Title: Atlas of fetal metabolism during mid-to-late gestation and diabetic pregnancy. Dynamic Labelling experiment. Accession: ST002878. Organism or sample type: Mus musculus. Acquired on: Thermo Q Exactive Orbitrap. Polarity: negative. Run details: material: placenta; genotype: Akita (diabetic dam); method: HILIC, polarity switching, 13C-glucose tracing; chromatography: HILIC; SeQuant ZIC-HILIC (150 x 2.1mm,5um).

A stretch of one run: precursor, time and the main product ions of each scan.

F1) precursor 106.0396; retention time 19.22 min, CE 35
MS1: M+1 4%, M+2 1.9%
mz,intensity
106.0395,100
65.0130,22
64.0178,8
65.9969,2
79.0287,1

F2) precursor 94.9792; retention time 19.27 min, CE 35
mz,intensity
76.9685,100
94.9792,39
58.9705,2

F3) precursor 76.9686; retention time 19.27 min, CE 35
mz,intensity
76.9685,100
58.9705,2
59.9839,2
59.9659,1

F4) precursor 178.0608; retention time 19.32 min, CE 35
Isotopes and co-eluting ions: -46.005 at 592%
mz,intensity
82.0397,100
87.0073,95
151.9233,93
173.0583,80
74.8819,74
55.0396,67

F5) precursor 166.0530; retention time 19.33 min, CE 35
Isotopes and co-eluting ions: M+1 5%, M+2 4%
mz,intensity
166.0528,100
79.9558,38
80.9636,3
68.9943,2
124.0501,1

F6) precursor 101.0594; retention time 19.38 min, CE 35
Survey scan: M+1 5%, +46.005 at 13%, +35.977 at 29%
mz,intensity
101.0593,100
60.9916,5
56.9943,4
95.9100,1
60.9942,1
53.0459,1

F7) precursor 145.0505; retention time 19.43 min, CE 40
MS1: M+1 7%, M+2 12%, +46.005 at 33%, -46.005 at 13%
mz,intensity
106.0393,100
65.0130,85
105.0443,71
120.0553,48
121.0393,46
82.0395,41
87.0071,33
120.0187,31
65.9969,25
85.0278,24
79.0289,21
81.0444,21
67.0286,19
90.0084,19

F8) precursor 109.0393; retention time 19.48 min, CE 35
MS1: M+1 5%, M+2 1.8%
mz,intensity
68.0126,100
67.0285,16
83.0236,16
83.0119,12
65.9972,11
105.9382,9
51.9299,7

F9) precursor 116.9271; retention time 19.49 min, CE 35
mz,intensity
116.9270,100
99.9243,20
73.0280,14
90.0082,8
94.9915,6
60.9916,2
99.0073,2
71.0486,1
100.9246,1
105.9836,1
97.1226,1
55.0176,1
56.0313,1

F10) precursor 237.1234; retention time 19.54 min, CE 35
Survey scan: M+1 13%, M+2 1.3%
mz,intensity
237.1234,100
193.1333,15
76.9720,2
208.0329,1
57.9195,1

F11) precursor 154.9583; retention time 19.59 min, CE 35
mz,intensity
154.9583,100
136.9476,3
76.9686,1
136.9369,1

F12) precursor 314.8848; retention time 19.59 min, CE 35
mz,intensity
314.8847,100
296.8741,96
274.8919,11
296.8401,4
257.2474,2
237.2642,2
53.0550,1

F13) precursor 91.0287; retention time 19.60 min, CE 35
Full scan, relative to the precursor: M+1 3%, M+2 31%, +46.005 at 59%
mz,intensity
91.0287,100
74.9892,37
65.0131,10
75.9606,5
64.0177,4
50.0022,2
57.9759,1

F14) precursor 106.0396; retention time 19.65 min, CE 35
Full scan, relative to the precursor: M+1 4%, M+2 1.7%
mz,intensity
106.0395,100
65.0130,21
64.0178,10
65.9970,2
79.0285,1

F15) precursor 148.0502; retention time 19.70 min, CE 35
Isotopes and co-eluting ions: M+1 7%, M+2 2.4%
mz,intensity
106.0396,100
65.0130,55
122.0231,50
122.0344,47
81.0441,39
108.0553,37
107.0236,37
67.0288,35
65.9971,34
123.0190,34
121.0393,33
121.0501,28
121.0281,25

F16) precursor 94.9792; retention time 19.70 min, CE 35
mz,intensity
76.9685,100
94.9792,41
58.9705,3
77.9681,1

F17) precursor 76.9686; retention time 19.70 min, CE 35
mz,intensity
76.9685,100
58.9704,3
59.9838,1
59.9659,1

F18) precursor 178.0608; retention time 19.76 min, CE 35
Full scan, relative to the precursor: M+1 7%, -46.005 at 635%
mz,intensity
105.7842,100
64.0485,99
100.0880,98
74.7013,91
65.9969,84
54.5894,78
63.5240,76

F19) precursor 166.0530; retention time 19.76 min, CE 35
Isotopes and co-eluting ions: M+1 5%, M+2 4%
mz,intensity
166.0529,100
79.9558,38
80.9637,3
68.9943,1
124.0501,1

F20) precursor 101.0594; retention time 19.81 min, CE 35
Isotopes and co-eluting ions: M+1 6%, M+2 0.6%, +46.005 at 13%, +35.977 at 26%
mz,intensity
101.0593,100
56.9943,5
60.9915,4
73.0391,1
58.0283,1
57.0331,1
58.9590,1

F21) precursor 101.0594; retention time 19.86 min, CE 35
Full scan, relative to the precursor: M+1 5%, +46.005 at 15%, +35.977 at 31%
mz,intensity
79.9608,100
69.8417,90
69.8456,85
53.5986,80

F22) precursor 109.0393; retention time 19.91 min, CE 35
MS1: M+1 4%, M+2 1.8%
mz,intensity
68.0127,100
67.0175,10
83.0123,7
83.0488,7
104.0837,6

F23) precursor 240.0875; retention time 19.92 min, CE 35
mz,intensity
197.1533,100
168.1451,89
111.5571,84
83.6678,82
110.6937,81
55.5560,79
54.6063,72

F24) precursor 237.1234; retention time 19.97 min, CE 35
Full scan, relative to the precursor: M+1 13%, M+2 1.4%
mz,intensity
237.1236,100
193.1330,17
186.0559,2
125.9363,1

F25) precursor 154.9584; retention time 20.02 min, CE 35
mz,intensity
154.9583,100
136.9476,2
76.9688,1
136.9361,1
84.0440,1

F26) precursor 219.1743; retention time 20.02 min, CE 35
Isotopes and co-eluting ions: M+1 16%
mz,intensity
219.1743,100
68.9481,1

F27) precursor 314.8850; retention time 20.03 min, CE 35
mz,intensity
296.8740,100
314.8843,99
274.8914,11
296.8399,4
242.0448,2
147.0885,2
123.0191,2
110.9163,2
289.7951,2
61.9866,2

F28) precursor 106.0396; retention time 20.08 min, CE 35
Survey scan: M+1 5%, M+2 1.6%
mz,intensity
106.0396,100
65.0131,19
64.0178,10
65.9970,2
79.0286,1

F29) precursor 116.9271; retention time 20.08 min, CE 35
mz,intensity
116.9270,100
99.9243,22
73.0281,16
90.0082,11
94.9917,7
60.9916,2
99.0074,2
72.9685,1
51.9077,1
53.0340,1

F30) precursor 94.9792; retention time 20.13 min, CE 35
mz,intensity
76.9686,100
94.9793,41
58.9705,3
77.9682,1

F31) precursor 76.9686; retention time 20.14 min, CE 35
mz,intensity
76.9685,100
58.9705,3
59.9839,2
59.9658,1

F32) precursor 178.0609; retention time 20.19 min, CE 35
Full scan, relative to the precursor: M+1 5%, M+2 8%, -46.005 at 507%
mz,intensity
152.0453,100
139.0361,87
96.0078,80
82.0393,76
137.0457,68
124.0678,67

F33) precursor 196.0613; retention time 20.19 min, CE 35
mz,intensity
177.8939,100
196.0625,68
169.0515,21
177.9265,21
91.0635,18
79.9559,17
78.9574,16
68.8976,13
51.9402,11

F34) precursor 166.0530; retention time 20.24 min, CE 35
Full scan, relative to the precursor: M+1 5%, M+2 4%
mz,intensity
166.0529,100
79.9558,39
80.9637,3
68.9942,1

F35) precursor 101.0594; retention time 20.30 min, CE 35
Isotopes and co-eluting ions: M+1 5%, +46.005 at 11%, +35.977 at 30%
mz,intensity
101.0593,100
56.9944,6
60.9915,4
73.0392,2
93.0070,1
95.9694,1
58.0282,1

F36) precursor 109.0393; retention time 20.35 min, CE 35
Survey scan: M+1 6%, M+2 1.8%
mz,intensity
68.0127,100
58.0284,8
83.0234,8
83.0488,8
88.8858,7
72.0212,6
70.9985,6

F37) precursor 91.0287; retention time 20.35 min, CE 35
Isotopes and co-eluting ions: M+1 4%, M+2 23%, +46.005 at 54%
mz,intensity
91.0286,100
74.9893,33
65.0130,7
75.9608,5
64.0177,4
76.0855,1
75.9885,1

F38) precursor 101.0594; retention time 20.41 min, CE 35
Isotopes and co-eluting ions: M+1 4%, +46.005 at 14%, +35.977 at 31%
mz,intensity
59.0123,100
91.1742,51
79.7604,51
92.5389,49
71.8418,48
78.3771,46
87.5070,44

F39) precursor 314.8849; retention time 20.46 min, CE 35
mz,intensity
314.8842,100
296.8739,94
274.8930,12
271.0496,2

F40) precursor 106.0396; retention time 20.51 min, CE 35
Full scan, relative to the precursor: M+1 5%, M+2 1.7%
mz,intensity
106.0396,100
65.0130,21
64.0178,10
65.9971,2
79.0287,2

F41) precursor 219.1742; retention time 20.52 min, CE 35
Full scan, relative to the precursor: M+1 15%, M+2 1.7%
mz,intensity
219.1742,100
219.1967,2
219.1145,1

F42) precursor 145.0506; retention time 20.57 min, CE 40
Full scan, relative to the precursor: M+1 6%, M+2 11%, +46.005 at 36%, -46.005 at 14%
mz,intensity
106.0395,100
65.0129,85
105.0441,65
121.0391,47
65.9971,41
67.0286,34
85.0278,31
120.0193,30
87.0074,29
120.0557,27
91.0287,23
92.9137,15
82.0397,14
64.0176,14

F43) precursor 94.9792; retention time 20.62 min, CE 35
mz,intensity
76.9686,100
94.9792,41
58.9705,3

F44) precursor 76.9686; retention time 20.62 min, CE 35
mz,intensity
76.9685,100
58.9705,2
59.9838,2
59.9658,1

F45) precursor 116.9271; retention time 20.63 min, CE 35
mz,intensity
116.9270,100
99.9243,24
73.0280,18
90.0082,13
94.9914,6
60.9916,4
99.0073,2
90.0332,1
64.0176,1
72.9682,1
56.9356,1

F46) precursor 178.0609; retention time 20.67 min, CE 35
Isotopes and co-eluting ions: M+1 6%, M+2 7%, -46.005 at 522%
mz,intensity
152.0451,100
109.0390,94
82.0393,91
163.8993,75
128.9728,73

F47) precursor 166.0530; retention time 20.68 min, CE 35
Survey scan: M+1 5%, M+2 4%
mz,intensity
166.0528,100
79.9558,38
80.9636,3
68.9942,1
124.0501,1

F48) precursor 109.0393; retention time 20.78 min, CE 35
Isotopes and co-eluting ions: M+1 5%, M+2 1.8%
mz,intensity
68.0127,100
65.9969,14
67.0286,11
83.0235,9

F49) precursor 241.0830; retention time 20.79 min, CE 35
mz,intensity
213.7534,100
76.1017,64
80.0354,62
97.0302,62
67.8865,61
60.0922,58

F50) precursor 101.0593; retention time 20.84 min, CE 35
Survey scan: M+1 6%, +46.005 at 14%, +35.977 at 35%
mz,intensity
75.5004,100
74.2483,95
67.0341,92
97.5301,86
57.4304,82
62.5372,77
56.0183,77
50.1913,73

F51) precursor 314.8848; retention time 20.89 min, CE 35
mz,intensity
314.8844,100
296.8741,94
274.8920,11
278.8646,2
235.8509,2
159.1175,2
129.0757,2

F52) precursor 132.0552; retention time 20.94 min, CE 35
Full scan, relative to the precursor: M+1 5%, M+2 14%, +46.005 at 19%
mz,intensity
91.0287,100
65.0131,84
106.0398,82
107.0237,50
92.0240,37
65.9970,36
115.9192,31
115.0020,24
105.0443,20
92.0314,20
92.0128,18
82.0395,18
106.0284,16
68.0320,13

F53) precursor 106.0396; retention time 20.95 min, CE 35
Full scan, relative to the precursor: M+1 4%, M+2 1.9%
mz,intensity
106.0396,100
65.0131,18
64.0178,8
65.9970,2
79.0287,1

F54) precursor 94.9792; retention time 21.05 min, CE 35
mz,intensity
76.9685,100
94.9792,42
58.9705,3

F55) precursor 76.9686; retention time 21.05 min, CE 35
mz,intensity
76.9685,100
58.9705,2
59.9839,2
59.9658,1

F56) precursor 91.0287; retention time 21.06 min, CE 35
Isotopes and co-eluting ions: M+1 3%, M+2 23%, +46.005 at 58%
mz,intensity
91.0286,100
74.9893,35
65.0130,10
75.9607,6
64.0179,5
50.0022,1
54.0211,1

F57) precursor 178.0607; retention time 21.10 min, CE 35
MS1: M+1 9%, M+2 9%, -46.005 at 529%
mz,intensity
109.0390,100
87.0069,85
82.0394,71
136.0492,55
65.9972,53
87.0015,47
95.0231,43
56.9699,34

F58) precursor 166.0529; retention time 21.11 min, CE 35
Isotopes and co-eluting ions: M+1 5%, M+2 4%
mz,intensity
166.0529,100
79.9558,39
80.9637,3
68.9942,1

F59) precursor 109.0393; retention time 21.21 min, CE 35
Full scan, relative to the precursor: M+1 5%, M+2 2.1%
mz,intensity
68.0127,100
65.9970,9
67.0286,8
83.0485,6
67.0174,6
83.0237,6
83.0123,5
80.9004,5
54.9897,4

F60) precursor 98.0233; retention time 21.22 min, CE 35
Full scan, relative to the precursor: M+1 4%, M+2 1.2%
mz,intensity
98.0233,100
70.0283,3
68.9943,2
80.0126,1
66.0082,1
79.9726,1
80.0240,1

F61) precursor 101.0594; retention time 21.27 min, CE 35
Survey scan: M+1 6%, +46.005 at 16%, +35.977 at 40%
mz,intensity
62.2063,100
63.3177,86
90.3174,85
99.0999,84
59.0125,84
52.9233,78

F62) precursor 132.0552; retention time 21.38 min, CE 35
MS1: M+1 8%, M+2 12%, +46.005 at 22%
mz,intensity
91.0287,100
65.0131,88
106.0396,79
107.0237,55
115.9192,43
115.0020,37
65.9971,34
92.0241,32
92.0128,28
92.0320,24
67.0285,22
82.0397,21
106.0281,19
105.0444,18

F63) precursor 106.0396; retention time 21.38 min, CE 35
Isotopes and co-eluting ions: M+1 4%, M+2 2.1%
mz,intensity
106.0395,100
65.0131,20
64.0178,9
65.9969,2
79.0286,1

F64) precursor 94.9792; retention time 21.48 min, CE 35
mz,intensity
76.9685,100
94.9792,42
58.9705,3
77.9680,1

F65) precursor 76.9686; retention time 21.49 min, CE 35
mz,intensity
76.9685,100
59.9838,2
58.9705,2
59.9659,1

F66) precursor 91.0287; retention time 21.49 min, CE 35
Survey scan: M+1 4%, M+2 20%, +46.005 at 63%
mz,intensity
91.0286,100
74.9893,31
65.0131,8
64.0179,6
75.9607,4
50.0021,1

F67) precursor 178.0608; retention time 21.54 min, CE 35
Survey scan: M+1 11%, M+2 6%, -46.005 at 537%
mz,intensity
137.0347,100
152.0454,56
161.0454,51
97.0391,51
95.0239,46
164.0855,45
109.0389,44
105.1322,41
110.0332,40
50.0798,38
67.0286,38
65.9971,36

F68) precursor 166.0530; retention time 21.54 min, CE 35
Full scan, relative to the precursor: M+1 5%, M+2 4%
mz,intensity
166.0529,100
79.9558,38
80.9636,3
68.9942,1

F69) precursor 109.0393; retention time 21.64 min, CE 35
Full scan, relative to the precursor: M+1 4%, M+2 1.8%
mz,intensity
68.0127,100
83.0235,11
67.0174,8
67.0287,7
83.0487,7
96.0315,6
68.9964,6
83.0122,5
87.9044,4
61.8905,4
50.0509,4

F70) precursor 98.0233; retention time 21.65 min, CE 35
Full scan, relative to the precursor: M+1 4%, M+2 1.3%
mz,intensity
98.0232,100
70.0283,3
68.9941,2
80.0126,1
95.0972,1

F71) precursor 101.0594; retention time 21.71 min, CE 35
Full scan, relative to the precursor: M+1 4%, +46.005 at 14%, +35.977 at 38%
mz,intensity
101.0593,100
56.9943,5
60.9916,4
73.0390,2
83.0235,1
67.9797,1
62.9764,1

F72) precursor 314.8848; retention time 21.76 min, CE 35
mz,intensity
296.8740,100
314.8843,98
274.8926,11
296.8401,4
167.0189,2
127.1008,2
81.9266,2

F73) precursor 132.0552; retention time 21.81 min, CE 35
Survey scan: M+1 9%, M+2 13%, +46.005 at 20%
mz,intensity
91.0287,100
65.0131,69
106.0396,67
107.0236,44
65.9971,32
92.0240,31
92.0321,20
92.0127,20
115.9192,18
105.0442,16
106.0284,15
82.0396,14
68.0126,14
67.0286,14

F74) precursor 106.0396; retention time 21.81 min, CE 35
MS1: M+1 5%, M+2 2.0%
mz,intensity
106.0395,100
65.0130,19
64.0178,9
65.9970,2
79.0287,2

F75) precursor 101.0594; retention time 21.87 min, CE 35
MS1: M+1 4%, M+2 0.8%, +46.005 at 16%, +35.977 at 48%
mz,intensity
83.2508,100
65.5772,90
67.2148,67
89.9478,63

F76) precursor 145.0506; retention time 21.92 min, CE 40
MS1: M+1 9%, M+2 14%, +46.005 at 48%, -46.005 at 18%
mz,intensity
65.0131,100
105.0442,80
106.0396,78
121.0392,67
120.0188,56
120.0552,44
87.0074,43
65.9970,43
82.0396,30
67.0287,20
81.0445,20
68.0127,20
107.0232,18
79.0287,16

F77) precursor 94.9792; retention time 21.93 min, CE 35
mz,intensity
76.9685,100
94.9792,40
58.9705,3

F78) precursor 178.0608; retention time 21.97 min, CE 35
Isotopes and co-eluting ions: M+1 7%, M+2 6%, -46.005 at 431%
mz,intensity
82.0395,100
109.0392,69
152.0452,61
136.0502,59
96.0077,38
156.9536,37
67.0285,31
110.1058,28
99.9818,28
64.0776,26

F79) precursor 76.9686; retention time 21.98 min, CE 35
mz,intensity
76.9686,100
59.9839,4
58.9705,3
59.9659,1

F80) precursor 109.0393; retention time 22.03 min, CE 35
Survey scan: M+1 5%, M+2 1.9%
mz,intensity
68.0127,100
58.0284,6
65.9969,5
68.9969,5
83.0124,5
67.0285,4
83.0232,4
72.8813,4
89.9997,4
84.9879,4
83.0489,4

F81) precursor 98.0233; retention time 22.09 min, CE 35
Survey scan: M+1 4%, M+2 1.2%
mz,intensity
98.0233,100
70.0283,3
68.9941,2
78.0481,1
80.0125,1
66.0081,1
71.0124,1
80.0239,1
55.9823,1
51.9532,1

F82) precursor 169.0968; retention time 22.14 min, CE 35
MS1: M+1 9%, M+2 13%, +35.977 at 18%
mz,intensity
169.0970,100
71.0123,14
150.9691,14
125.0956,11
142.0400,6
140.0704,4
60.0720,3
109.0824,3

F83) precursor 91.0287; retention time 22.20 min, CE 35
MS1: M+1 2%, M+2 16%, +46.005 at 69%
mz,intensity
91.0287,100
74.9893,27
65.0131,9
75.9608,5
64.0178,4
50.0021,1
56.9952,1
69.8877,1

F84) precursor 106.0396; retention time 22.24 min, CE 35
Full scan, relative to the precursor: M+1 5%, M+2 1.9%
mz,intensity
106.0396,100
65.0131,20
64.0178,9
65.9971,3
79.0286,1

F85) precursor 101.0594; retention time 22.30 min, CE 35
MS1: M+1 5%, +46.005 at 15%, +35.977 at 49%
mz,intensity
101.0593,100
56.9943,13
60.9916,9
73.0393,2
58.0284,2
80.0101,1
63.0043,1

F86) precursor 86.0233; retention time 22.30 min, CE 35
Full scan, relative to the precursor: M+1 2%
mz,intensity
86.0232,100
58.0283,5
57.9919,4
60.0506,3

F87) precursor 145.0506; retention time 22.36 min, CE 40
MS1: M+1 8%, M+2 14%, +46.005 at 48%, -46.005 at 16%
mz,intensity
65.0131,100
121.0394,80
106.0395,80
105.0445,70
65.9970,49
120.0554,44
67.0286,31
68.0128,29
120.0190,23
81.0444,22
79.0286,20
82.0394,19
61.9868,16
92.0237,15

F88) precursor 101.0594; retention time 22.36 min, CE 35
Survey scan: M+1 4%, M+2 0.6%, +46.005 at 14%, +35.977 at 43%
mz,intensity
59.0122,100
61.7162,90
71.1440,87
67.7561,84
95.7755,84
83.2476,82
89.6401,77
83.3681,74
55.2414,70

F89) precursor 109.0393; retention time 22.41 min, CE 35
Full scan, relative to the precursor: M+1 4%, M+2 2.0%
mz,intensity
68.0127,100
83.0234,6
65.9971,6
70.0282,6
67.0286,5
68.9967,5
83.0489,4
58.0283,4
69.0330,3
80.0685,3
92.9633,3

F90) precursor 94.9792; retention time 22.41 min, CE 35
mz,intensity
76.9686,100
94.9792,41
58.9705,3
77.9680,1

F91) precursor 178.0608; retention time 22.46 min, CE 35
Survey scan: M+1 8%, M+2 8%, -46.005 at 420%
mz,intensity
83.0235,100
161.0447,97
134.0349,96
94.9916,95
109.0389,92
122.9663,91
136.0496,90
122.0344,87
156.9548,79
152.0447,79
82.0395,75
65.9972,65
110.0343,57
95.0241,54
